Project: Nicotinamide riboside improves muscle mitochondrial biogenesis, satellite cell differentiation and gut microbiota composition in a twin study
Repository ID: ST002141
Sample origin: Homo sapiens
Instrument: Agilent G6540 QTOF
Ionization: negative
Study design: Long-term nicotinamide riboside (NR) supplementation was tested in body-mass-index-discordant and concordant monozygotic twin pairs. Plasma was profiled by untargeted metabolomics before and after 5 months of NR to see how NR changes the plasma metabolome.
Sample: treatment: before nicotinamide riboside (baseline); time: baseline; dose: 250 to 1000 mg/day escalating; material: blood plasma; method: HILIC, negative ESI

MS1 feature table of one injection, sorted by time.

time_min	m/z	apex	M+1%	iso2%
4.52	538.996	8.1e2	-	-
4.52	647.001	8.1e2	-	-
4.52	575.000	8.0e2	-	-
4.53	342.986	9.7e2	-	-
4.53	356.995	9.4e2	-	-
4.53	463.004	8.6e2	-	-
4.53	656.994	8.5e2	-	-
4.53	436.991	8.1e2	-	-
4.54	548.999	1.1e3	-	-
4.54	614.996	1.1e3	-	-
4.54	350.990	1.0e3	-	-
4.55	455.003	9.3e2	-	-
4.55	334.990	8.7e2	-	-
4.58	1540.720	8.1e2	-	-
4.62	1472.736	8.8e2	-	-
4.63	114.989	8.1e2	-	-
4.64	249.964	8.0e2	-	-
4.66	1234.783	9.4e2	-	-
4.68	1336.758	1.0e3	-	-
4.69	434.999	8.6e2	-	-
4.70	1098.803	1.0e3	-	-
4.70	1030.819	9.9e2	33	-
4.70	1166.790	8.0e2	-	-
4.71	894.842	1.1e3	-	-
4.71	826.854	8.8e2	-	-
4.74	654.996	8.4e2	-	-
4.75	390.998	1.0e3	-	-
4.75	358.996	1.0e3	-	-
4.75	450.996	8.7e2	-	-
4.76	350.991	9.6e2	-	-
4.76	522.997	8.2e2	42	-
4.77	332.998	8.1e2	-	-
4.78	426.988	8.7e2	-	-
4.78	436.991	8.6e2	-	-
4.79	502.993	9.0e2	-	-
4.80	452.993	9.9e2	-	-
4.80	250.994	8.4e2	-	-
4.80	582.995	7.9e2	-	-
4.81	356.995	1.1e3	-	-
4.81	506.992	9.6e2	-	-
4.81	370.995	8.5e2	-	-
4.81	505.002	8.2e2	-	-
4.81	565.003	7.9e2	-	-
4.82	358.994	1.1e3	-	-
4.82	440.995	9.6e2	-	-
4.82	430.997	8.2e2	-	-
4.83	344.982	1.1e3	-	-
4.83	438.990	9.8e2	-	-
4.83	532.996	8.3e2	-	-
4.84	434.990	8.3e2	-	-
4.85	318.986	9.9e2	-	-
4.86	230.987	1.1e3	-	-
4.86	465.004	8.2e2	-	-
4.87	316.987	9.0e2	-	-
4.87	430.991	8.8e2	-	-
4.87	540.988	8.7e2	-	-
4.88	483.001	9.4e2	-	-
4.88	420.994	8.1e2	-	-
4.91	596.994	8.6e2	-	-
4.91	655.003	8.6e2	-	-
4.91	635.003	8.3e2	-	-
4.91	565.005	8.2e2	-	-
4.92	436.990	8.8e2	-	-
4.93	235.008	1.2e3	-	-
4.93	505.007	8.9e2	-	-
4.94	324.985	1.1e3	-	-
4.94	256.989	9.8e2	-	-
4.95	268.987	1.1e3	-	-
4.95	704.998	9.2e2	-	-
4.95	637.005	8.6e2	-	-
4.97	366.997	9.2e2	-	-
4.97	587.000	9.1e2	-	-
4.97	482.992	8.5e2	-	-
4.98	318.984	1.0e3	-	-
4.98	406.993	8.7e2	-	-
4.98	550.994	8.6e2	-	-
4.98	270.047	8.1e2	-	-
4.99	452.993	1.1e3	-	-
4.99	394.989	1.1e3	-	-
4.99	634.992	8.8e2	-	-
4.99	341.002	8.8e2	-	-
4.99	424.987	8.3e2	-	-
5.00	465.003	9.2e2	-	-
5.00	544.993	8.6e2	-	-
5.00	538.994	8.4e2	-	-
5.00	524.992	8.0e2	-	-
5.01	374.990	1.2e3	-	-
5.01	432.995	1.1e3	-	-
5.01	456.992	9.6e2	-	-
5.01	382.999	9.5e2	-	-
5.01	613.000	9.2e2	-	-
5.01	320.995	9.1e2	-	-
5.01	485.000	9.1e2	-	-
5.01	438.994	8.9e2	-	-
5.01	683.003	8.0e2	-	-
5.01	242.988	7.9e2	-	-
5.02	376.989	1.1e3	-	-
5.02	154.974	1.1e3	-	-
5.02	450.996	1.0e3	-	-
5.02	455.002	9.9e2	-	-
5.02	567.000	9.8e2	-	-
5.02	300.993	9.7e2	-	-
5.02	436.996	9.4e2	-	-
5.02	414.998	9.0e2	-	-
5.02	526.994	8.8e2	-	-
5.02	548.997	8.4e2	-	-
5.02	496.997	8.2e2	-	-
5.03	438.998	1.1e3	-	-
5.03	421.000	9.8e2	-	-
5.03	268.987	9.7e2	-	-
5.03	450.987	9.4e2	-	-
5.03	483.000	9.3e2	-	-
5.03	555.001	9.3e2	-	-
5.03	292.989	9.3e2	-	-
5.03	342.988	9.1e2	-	-
5.03	757.005	8.1e2	-	-
5.03	444.995	8.0e2	-	-
5.04	338.999	1.0e3	-	-
5.04	648.998	8.0e2	-	-
5.05	472.999	1.1e3	-	-
5.05	308.995	1.0e3	-	-
5.05	647.003	8.2e2	-	-
5.06	268.989	1.0e3	-	-
5.06	655.000	8.6e2	-	-
5.07	280.984	9.5e2	-	-
5.07	405.001	8.2e2	-	-
5.07	761.012	8.0e2	-	-
5.08	388.998	9.4e2	-	-
5.08	374.994	8.9e2	-	-
5.08	660.995	8.2e2	-	-
5.09	466.998	1.1e3	-	-
5.09	709.007	8.7e2	-	-
5.09	452.998	8.6e2	-	-
5.10	1033.991	8.9e2	45	-
5.11	650.998	1.0e3	-	-
5.12	518.994	8.0e2	-	-
5.13	478.990	8.6e2	-	-
5.13	380.995	8.1e2	-	-
5.15	537.003	9.7e2	-	-
5.15	587.005	8.3e2	-	-
5.16	240.989	9.0e2	-	-
5.16	373.000	8.3e2	-	-
5.16	664.992	8.2e2	-	-
5.17	560.993	1.0e3	-	-
5.17	901.001	9.0e2	-	-
5.17	250.993	8.5e2	-	-
5.17	594.989	8.2e2	-	-
5.17	783.001	8.1e2	-	-
5.17	617.004	8.1e2	-	-
5.18	318.986	1.1e3	-	-
5.18	386.990	1.0e3	-	-
5.18	102.956	9.4e2	-	-
5.18	286.989	8.1e2	-	-
5.19	416.994	8.8e2	-	-
5.19	744.969	8.3e2	-	-
5.19	589.005	8.0e2	-	-
5.20	218.988	1.2e3	-	-
5.20	522.995	1.1e3	-	-
5.20	370.999	9.8e2	-	-
5.20	494.999	8.6e2	-	-
5.20	434.998	8.4e2	-	-
5.21	324.994	9.8e2	-	-
5.21	456.996	9.5e2	-	-
5.21	517.003	8.8e2	-	-
5.21	412.992	8.3e2	-	-
5.23	306.997	1.2e3	-	-
5.23	386.993	1.1e3	-	-
5.23	376.992	9.1e2	-	-
5.23	507.000	8.6e2	-	-
5.23	396.991	8.5e2	-	-
5.23	913.009	8.0e2	-	-
5.23	552.998	7.9e2	-	-
5.24	558.996	1.1e3	-	-
5.24	332.998	1.1e3	-	-
5.24	338.993	9.5e2	-	-
5.24	583.000	9.3e2	-	-
5.24	322.997	9.3e2	-	-
5.24	644.989	8.3e2	-	-
5.24	765.007	8.1e2	-	-
5.24	396.998	8.0e2	-	-
5.25	747.011	9.5e2	-	-
5.25	442.996	9.4e2	-	-
5.25	473.999	9.2e2	-	-
5.25	566.999	8.6e2	-	-
5.25	505.003	8.5e2	-	-
5.25	630.999	8.1e2	-	-
5.25	663.006	7.9e2	-	-
5.26	341.001	1.2e3	-	-
5.26	346.997	1.2e3	-	-
5.26	368.993	1.1e3	-	-
5.26	278.992	1.1e3	-	-
5.26	334.996	9.4e2	-	-
5.26	519.001	9.3e2	41	96
5.26	745.001	9.2e2	-	-
5.26	761.005	9.0e2	-	-
5.26	694.988	9.0e2	-	-
5.26	476.993	8.9e2	-	-
5.26	562.994	8.6e2	-	-
5.26	575.004	8.6e2	-	-
5.26	352.993	8.1e2	-	-
5.27	436.997	1.2e3	-	-
5.27	450.998	1.1e3	-	-
5.27	622.999	1.0e3	-	-
5.27	612.996	1.0e3	-	-
5.27	452.999	1.0e3	-	-
5.27	384.996	9.7e2	-	-
5.27	360.994	9.1e2	-	-
5.27	424.992	8.9e2	-	-
5.27	362.994	8.8e2	-	-
5.27	312.991	8.7e2	-	-
5.27	584.997	8.5e2	-	-
5.27	747.000	8.3e2	-	-
5.28	1033.991	1.2e3	50	-
5.28	500.996	1.2e3	-	-
5.28	374.991	1.1e3	-	-
5.28	240.992	9.0e2	-	-
5.28	607.002	8.4e2	-	-
5.28	686.999	8.1e2	-	-
5.28	514.997	8.1e2	-	-
5.29	382.997	1.1e3	-	-
5.29	458.992	1.1e3	-	-
5.29	426.990	1.1e3	-	-
5.29	406.995	9.2e2	-	-
5.29	604.998	9.2e2	-	-
5.29	634.998	9.0e2	-	-
5.29	176.998	8.6e2	-	-
5.29	494.991	8.5e2	-	-
5.30	420.998	1.1e3	-	-
5.30	723.000	1.0e3	-	-
5.30	555.006	1.0e3	-	-
5.30	736.999	9.7e2	-	-
5.30	468.992	9.6e2	-	-
5.30	587.002	9.3e2	-	-
5.30	494.976	9.2e2	-	-
5.30	628.994	8.6e2	-	-
5.30	378.999	8.0e2	-	-
5.31	291.004	1.2e3	-	-
5.31	512.998	9.5e2	-	-
5.31	284.996	8.6e2	-	-
5.31	532.997	8.6e2	-	-
5.31	343.046	8.5e2	-	-
5.32	490.996	1.2e3	-	-
5.32	480.993	1.1e3	-	-
5.32	416.998	1.0e3	-	-
5.32	306.999	1.0e3	-	-
5.32	523.000	9.8e2	-	-
5.32	572.997	9.6e2	-	-
5.32	632.996	9.4e2	-	-
5.32	597.000	9.0e2	-	-
5.32	354.995	8.9e2	-	-
5.33	538.994	1.0e3	-	-
5.33	552.992	9.9e2	-	-
5.33	620.997	9.0e2	-	-
5.33	588.997	8.9e2	-	-
5.33	242.991	8.7e2	-	-
5.33	498.999	8.6e2	-	-
5.33	168.991	8.5e2	-	-
5.33	388.999	8.4e2	-	-
5.33	805.005	8.3e2	-	-
5.34	295.055	1.2e3	-	-
5.34	418.995	1.1e3	-	-
5.34	449.001	1.1e3	-	-
5.34	318.993	1.0e3	-	-
5.34	434.998	9.9e2	-	-
5.34	388.993	9.7e2	-	-
5.34	614.999	9.7e2	-	-
5.34	428.999	9.4e2	-	-
5.34	285.083	8.8e2	-	-
5.34	316.948	8.4e2	-	-
5.35	268.987	1.1e3	-	-
5.35	444.987	1.1e3	-	-
5.35	274.993	1.0e3	-	-
5.35	300.996	1.0e3	-	-
5.35	699.008	9.1e2	-	-
5.35	250.991	8.9e2	-	-
5.35	338.997	8.6e2	-	-
5.35	544.967	7.9e2	-	-
5.36	570.999	9.5e2	-	-
5.36	192.991	9.5e2	-	-
5.36	584.990	9.1e2	-	-
5.36	223.001	8.8e2	-	-
5.36	87.008	8.5e2	-	-
5.37	386.988	1.1e3	-	-
5.37	546.999	9.8e2	-	-
5.37	218.034	8.9e2	-	-
5.37	640.995	8.3e2	-	-
5.37	212.995	8.2e2	-	-
5.37	107.035	8.1e2	-	-
5.37	685.000	8.1e2	-	-
5.37	617.003	8.1e2	-	-
5.38	540.994	1.1e3	-	-
5.38	470.997	1.0e3	-	-
5.38	242.052	9.9e2	-	-
5.38	430.994	8.6e2	-	-
5.38	687.002	8.4e2	-	-
5.39	619.004	1.0e3	-	-
5.39	482.998	9.6e2	-	-
5.39	414.999	9.6e2	-	-
5.39	474.998	9.3e2	-	-
5.39	579.004	7.9e2	-	-
5.40	488.998	1.1e3	-	-
5.40	372.999	9.4e2	-	-
5.40	426.985	9.4e2	-	-
5.40	336.993	9.3e2	-	-
5.40	509.001	9.1e2	-	-
5.40	593.006	9.0e2	-	-
5.40	402.998	8.6e2	-	-
5.40	366.997	8.6e2	-	-
5.40	456.999	8.1e2	-	-
5.41	455.002	1.2e3	-	-
5.41	502.998	1.0e3	-	-
5.41	304.988	9.1e2	-	-
5.41	637.006	8.9e2	-	-
5.41	665.006	8.7e2	-	-
5.41	656.993	8.7e2	-	-
5.41	675.000	8.3e2	-	-
5.42	505.003	1.1e3	-	-
5.42	181.061	1.0e3	-	-
5.42	544.991	8.9e2	-	-
5.42	474.988	8.8e2	-	-
5.42	384.936	8.6e2	-	-
5.42	557.001	8.5e2	-	-
5.42	302.990	8.5e2	-	-
5.42	694.997	8.3e2	-	-
5.43	440.997	1.3e3	-	-
5.43	394.985	1.2e3	-	-
5.43	118.993	1.2e3	-	-
5.43	131.035	1.0e3	-	-
5.43	480.993	9.7e2	-	-
5.43	601.000	9.1e2	-	-
5.43	228.991	9.0e2	-	-
5.43	576.999	8.5e2	-	-
5.43	567.004	8.0e2	-	-
5.44	334.995	1.0e3	-	-
5.44	236.996	1.0e3	-	-
5.44	468.999	9.7e2	-	-
5.44	464.998	9.1e2	-	-
5.44	462.996	8.7e2	-	-
5.44	224.998	8.6e2	-	-
5.44	149.045	8.6e2	-	-
5.44	447.000	8.3e2	-	-
5.45	530.998	8.9e2	-	-
5.45	330.984	8.7e2	-	-
5.45	386.991	8.4e2	-	-
5.45	486.997	8.0e2	-	-
5.46	504.997	1.1e3	-	-
5.46	208.984	8.4e2	-	-
5.47	679.007	9.6e2	-	-
5.47	262.994	8.8e2	-	-
5.48	374.988	8.8e2	-	-
5.48	352.991	8.8e2	-	-
5.49	526.991	9.1e2	-	-
5.50	259.984	1.2e3	-	-
5.50	629.001	1.0e3	-	-
5.51	418.000	1.2e3	-	-
5.51	543.005	1.1e3	-	-
5.51	338.995	1.0e3	-	-
5.51	406.995	9.1e2	-	-
5.52	191.995	1.1e3	-	-
5.52	632.991	8.4e2	-	-
5.52	396.990	8.3e2	-	-
5.53	654.995	8.0e2	-	-
5.54	307.001	9.9e2	-	-
5.54	384.993	8.8e2	-	-
5.55	300.992	1.1e3	-	-
5.55	398.991	8.7e2	-	-
5.56	359.000	1.0e3	-	-
5.57	535.002	8.7e2	-	-
5.58	514.997	9.1e2	-	-
5.59	569.001	1.1e3	-	-
5.59	488.992	9.4e2	-	-
5.62	382.991	8.7e2	-	-
5.62	334.990	8.2e2	-	-
5.63	452.924	1.2e3	-	-
5.63	455.000	8.7e2	-	-
5.63	384.935	8.7e2	-	-
5.64	308.999	1.1e3	-	-
5.64	340.997	8.6e2	-	-
5.64	521.002	8.2e2	-	-
5.66	496.994	9.8e2	-	-
5.66	630.999	8.5e2	-	-
5.67	452.995	9.1e2	-	-
5.67	468.993	8.5e2	-	-
5.68	357.000	9.0e2	-	-
5.68	560.994	8.7e2	-	-
5.68	550.999	8.4e2	-	-
5.69	314.992	9.0e2	-	-
5.69	338.992	8.2e2	-	-
5.69	418.997	7.9e2	-	-
5.71	324.994	1.2e3	-	-
5.71	498.996	9.1e2	-	-
5.71	450.994	9.1e2	-	-
5.71	793.003	9.0e2	-	-
5.71	727.006	8.5e2	-	-
5.71	388.991	8.3e2	-	-
5.71	426.987	7.9e2	-	-
5.72	423.001	9.5e2	-	-
5.72	412.989	8.0e2	-	-
5.73	318.990	9.7e2	-	-
5.73	584.997	9.7e2	-	-
